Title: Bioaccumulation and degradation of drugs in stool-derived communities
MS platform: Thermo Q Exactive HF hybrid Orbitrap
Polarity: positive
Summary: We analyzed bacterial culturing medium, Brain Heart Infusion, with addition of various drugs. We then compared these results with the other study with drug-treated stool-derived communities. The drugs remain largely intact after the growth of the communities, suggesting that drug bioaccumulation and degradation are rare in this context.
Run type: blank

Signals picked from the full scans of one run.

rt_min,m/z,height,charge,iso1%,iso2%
1.40,95.9738,5.7e4,-,-,-
1.40,134.0449,5.2e4,-,-,-
1.40,265.1995,4.2e4,-,-,-
1.41,214.1480,1.1e5,-,-,-
1.41,171.1380,7.6e4,-,-,-
1.41,393.2197,6.9e4,-,-,-
1.41,190.0975,4.5e4,-,-,-
1.41,198.2368,4.3e4,-,-,-
1.42,192.1020,1.3e5,-,-,-
1.42,208.1274,1.1e5,-,-,-
1.42,394.3529,8.4e4,-,-,-
1.42,214.1062,7.9e4,-,-,-
1.42,214.0700,7.4e4,-,-,-
1.42,197.1675,7.4e4,-,-,-
1.42,282.2793,7.0e4,-,-,-
1.42,98.9845,6.2e4,-,-,-
1.42,187.9846,5.8e4,-,-,-
1.42,293.1959,5.1e4,-,-,-
1.42,199.1693,4.2e4,-,-,-
1.42,132.0933,4.2e4,-,-,-
1.42,259.1477,3.9e4,-,-,-
1.42,198.1768,1.9e5,-,-,-
1.42,132.0962,1.1e5,-,-,-
1.42,196.2189,9.5e4,-,-,-
1.42,336.3110,9.4e4,-,-,-
1.42,139.9983,9.2e4,-,-,-
1.42,229.1548,8.2e4,-,-,-
1.42,203.1391,8.0e4,-,-,-
1.42,180.1020,6.5e4,-,-,-
1.42,158.0966,6.2e4,-,-,-
1.42,112.1123,6.1e4,-,-,-
1.42,207.0878,6.1e4,-,-,-
1.42,207.1591,5.9e4,-,-,-
1.42,152.0819,5.8e4,-,-,-
1.42,181.1335,5.8e4,-,-,-
1.42,388.3420,4.8e4,-,-,-
1.42,408.3685,4.5e4,-,-,-
1.42,230.1750,3.8e4,-,-,-
1.43,214.1008,1.4e5,-,-,-
1.43,77.0394,1.3e5,-,-,-
1.43,99.5126,6.1e4,-,-,-
1.43,205.0860,6.1e4,-,-,-
1.43,420.3186,5.6e4,-,-,-
1.43,273.2538,4.2e4,-,-,-
1.43,178.0861,4.0e4,-,-,-
1.44,159.0304,6.9e4,-,-,-
1.44,103.0545,6.0e4,-,-,-
1.44,173.0008,5.6e4,-,-,-
1.44,174.9570,5.2e4,-,-,-
1.44,304.9164,4.7e4,-,-,-
1.44,111.9847,4.7e4,-,-,-
1.44,132.1115,4.2e4,-,-,-
1.44,170.9611,9.5e4,-,-,-
1.44,316.8915,6.1e4,-,-,-
1.44,191.0816,4.3e4,-,-,-
1.45,216.0950,1.2e5,-,-,-
1.45,100.0396,6.9e4,-,-,-
1.45,437.7964,6.6e4,-,-,-
1.45,249.2061,5.2e4,-,-,-
1.45,167.1068,4.8e4,-,-,-
1.45,134.0601,4.6e4,-,-,-
1.46,183.9849,1.3e5,-,-,-
1.46,139.0502,1.1e5,-,-,-
1.46,82.0656,5.7e4,-,-,-
1.46,263.0244,4.4e4,-,-,-
1.46,182.9387,7.9e4,-,-,-
1.46,109.1015,6.9e4,-,-,-
1.46,196.0168,6.0e4,-,-,-
1.46,189.1486,5.1e4,-,-,-
1.46,208.1695,4.9e4,-,-,-
1.47,193.1085,1.5e5,-,-,-
1.47,214.1446,9.5e4,-,-,-
1.47,438.3791,9.0e4,-,-,-
1.47,152.1071,6.0e4,-,-,-
1.47,90.0570,5.5e4,-,-,-
1.47,102.1091,4.4e4,-,-,-
1.48,537.5356,4.1e5,-,-,-
1.48,262.1803,1.3e5,-,-,-
1.48,220.1697,1.0e5,-,-,-
1.48,140.1071,9.4e4,-,-,-
1.48,287.9801,7.6e4,-,-,-
1.48,214.1088,7.1e4,-,-,-
1.48,189.1135,6.9e4,-,-,-
1.48,141.0912,6.1e4,-,-,-
1.48,196.1867,5.5e4,-,-,-
1.49,384.3474,5.5e5,-,-,-
1.49,196.1591,1.6e5,-,-,-
1.49,330.2642,7.3e4,-,-,-
1.49,117.0912,6.3e4,-,-,-
1.49,93.0742,6.1e4,-,-,-
1.49,207.1592,5.7e4,-,-,-
1.49,680.4806,2.6e5,-,-,-
1.49,231.1433,8.1e4,-,-,-
1.49,182.0223,7.1e4,-,-,-
1.49,117.1025,6.6e4,-,-,-
1.49,109.5219,5.7e4,-,-,-
1.49,133.0318,5.4e4,-,-,-
1.49,182.9622,4.6e4,-,-,-
1.50,228.1959,3.2e5,1,23,-
1.50,182.9937,1.4e5,-,-,-
